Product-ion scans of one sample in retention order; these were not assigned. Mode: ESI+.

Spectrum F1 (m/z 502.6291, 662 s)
157.099/9
159.116/10
160.097/100
161.100/16
163.112/7
202.109/18
207.101/7
270.170/8
271.172/7
273.148/8
336.220/13
378.265/54
379.266/7
388.247/11
406.259/29
407.262/13
484.341/17
485.342/9

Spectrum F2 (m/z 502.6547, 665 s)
160.097/100
161.100/10
171.117/6
172.097/5
187.148/7
197.132/5
202.108/22
217.122/5
270.171/8
336.216/5
350.233/7
378.263/60
379.267/16
388.248/6
406.258/44
407.263/8
484.342/23
485.344/5

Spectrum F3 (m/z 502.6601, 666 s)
160.097/100
161.100/9
187.148/5
195.116/5
201.164/7
202.107/16
203.144/4
215.143/9
270.171/11
336.216/10
343.191/5
378.264/45
379.267/12
388.246/6
406.258/35
407.262/10
484.341/19
485.343/10

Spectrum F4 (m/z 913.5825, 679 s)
203.179/5
273.149/7
421.271/9
439.281/21
457.294/19
458.300/8
475.301/12
476.304/6
516.368/100
517.370/26
518.375/6
650.352/7
760.108/8
860.542/6
895.567/10
896.572/6
913.588/12

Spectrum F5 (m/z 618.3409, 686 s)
346.130/7
357.123/5
486.253/5
522.249/25
523.252/9
564.356/4
578.706/5
600.332/7
618.342/100

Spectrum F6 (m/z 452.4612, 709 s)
237.220/3
280.263/16
311.258/100
312.261/25

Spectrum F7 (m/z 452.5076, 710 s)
237.221/4
280.263/15
281.267/3
311.258/100
312.262/24
313.264/3

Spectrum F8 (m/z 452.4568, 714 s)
237.224/11
280.263/15
281.270/5
311.258/100
312.261/27

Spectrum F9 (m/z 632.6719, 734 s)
222.095/19
250.126/100
251.130/18
278.120/24
354.187/6
396.199/12
424.193/14
442.204/15
443.207/5
460.215/13
461.218/6
560.318/9
578.326/12
579.330/5
596.339/23
597.342/8
614.350/19
615.352/7

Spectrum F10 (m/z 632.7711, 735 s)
222.096/11
250.126/100
251.129/15
278.121/30
279.124/6
296.131/8
396.198/8
414.210/7
424.193/10
442.204/18
460.214/18
560.317/9
578.328/12
579.330/7
596.338/27
597.342/11
614.349/15
615.352/6

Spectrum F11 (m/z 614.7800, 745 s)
250.126/100
251.129/11
252.122/7
266.120/9
268.136/8
278.121/18
296.130/9
354.187/13
355.190/8
372.198/13
424.193/7
442.207/10
460.212/16
478.292/9
542.309/8
578.328/16
596.336/34
597.343/16

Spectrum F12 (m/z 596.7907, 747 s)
165.123/23
250.126/100
278.121/35
337.273/27
354.188/46
372.198/38
442.201/22
444.214/23
478.291/19
520.339/80
521.342/34
560.324/19
578.328/46

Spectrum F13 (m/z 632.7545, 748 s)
250.127/100
251.129/14
266.121/6
268.136/7
278.121/25
354.188/12
372.198/12
396.198/7
414.208/7
442.204/11
460.215/18
560.318/7
578.329/21
579.331/9
596.340/33
597.343/13
614.351/28
615.353/12

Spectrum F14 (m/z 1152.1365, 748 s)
184.073/5
250.126/16
278.120/4
354.188/4
372.195/7
460.213/11
472.247/4
520.339/100
521.342/31
522.342/7
560.317/5
578.328/19
579.332/9
596.339/28
597.341/17
598.339/5
614.351/23
615.351/12

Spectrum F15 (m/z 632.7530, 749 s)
250.126/100
251.129/18
266.121/7
268.136/9
278.121/29
354.188/17
372.199/13
396.198/7
414.209/9
442.204/13
460.215/19
560.318/9
578.328/22
579.332/8
596.340/41
597.341/16
614.350/36
615.353/15

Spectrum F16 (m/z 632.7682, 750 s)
250.126/100
251.129/18
266.122/7
278.121/26
354.188/14
372.199/16
396.198/8
414.207/9
442.203/14
460.214/23
461.218/8
560.318/9
578.329/22
579.332/12
596.339/35
597.342/14
614.349/35
615.352/9

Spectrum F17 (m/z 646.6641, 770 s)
250.126/100
251.130/18
252.122/9
266.122/8
268.136/7
278.121/18
368.204/9
386.215/12
428.224/8
456.219/7
474.229/17
574.334/7
592.345/22
593.347/11
610.354/34
611.358/14
628.364/20
629.367/10

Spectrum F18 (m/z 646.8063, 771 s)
250.126/100
251.129/20
268.137/8
278.121/16
368.203/10
372.198/8
386.213/11
410.213/9
438.210/7
456.219/12
474.230/18
574.334/11
592.343/32
593.347/10
610.355/31
611.358/17
628.366/28
629.369/9

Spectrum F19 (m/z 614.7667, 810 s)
250.126/100
251.129/21
252.122/8
268.136/29
269.139/7
278.120/23
296.130/8
354.188/8
384.199/7
442.203/31
443.206/9
460.214/48
461.217/17
578.329/20
579.334/9
596.339/72
597.343/33
598.342/13

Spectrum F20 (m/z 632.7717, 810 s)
250.127/100
251.130/17
266.121/7
268.137/25
278.121/23
296.132/5
372.199/5
442.204/24
443.207/6
460.215/43
461.218/11
578.329/10
579.334/6
596.340/52
597.343/21
598.343/6
614.350/27
615.354/12

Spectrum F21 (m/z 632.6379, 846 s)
250.126/100
251.129/16
266.121/21
268.136/13
278.121/32
354.188/15
372.198/14
384.198/10
400.193/10
430.203/14
442.204/14
460.214/20
560.316/20
561.319/11
578.328/44
579.332/19
596.339/58
597.342/27

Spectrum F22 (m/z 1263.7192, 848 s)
250.126/5
460.217/3
560.318/4
578.328/12
579.335/5
596.340/100
597.342/40
598.340/8
614.350/58
615.352/21
616.352/8
632.360/4

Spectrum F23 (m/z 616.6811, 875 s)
250.127/87
251.129/15
266.121/9
268.136/31
278.121/20
296.132/9
372.200/9
426.208/39
427.214/8
444.220/100
445.223/35
446.222/8
562.333/10
580.345/31
581.348/10
598.356/66
599.358/23
600.356/16

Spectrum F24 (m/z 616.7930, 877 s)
250.126/100
251.129/19
266.121/13
268.137/32
278.121/19
296.131/9
372.199/10
398.213/10
426.209/48
427.212/11
444.220/99
445.223/34
446.223/12
562.334/11
580.344/26
598.355/73
599.358/30
600.358/11

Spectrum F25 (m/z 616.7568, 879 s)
250.126/69
251.131/16
266.122/11
267.128/8
268.137/27
278.119/19
372.197/12
398.214/8
426.210/37
427.213/15
444.220/100
445.222/30
562.335/8
580.343/30
581.349/9
598.354/73
599.357/32
600.358/7

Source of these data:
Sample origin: Sorangium cellulosum
Acquired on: maXis 4G
Study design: Method development for SPL-MS2, a data acquisition approach for LC-MS2 of myxobacterial extracts, compared with standard auto-MS2. Two Sorangium cellulosum strains were grown in several media, and extracts pooled from three biological replicates were measured in technical triplicate, together with medium blanks.
Strain: So ceGT47
Extract: culture extract
Method: SPL-MS2
Medium: M medium
Dataset: Sorangium cellulosum So ce38 and So ceGT47, various media, auto-MS2 and SPL-MS2
Repository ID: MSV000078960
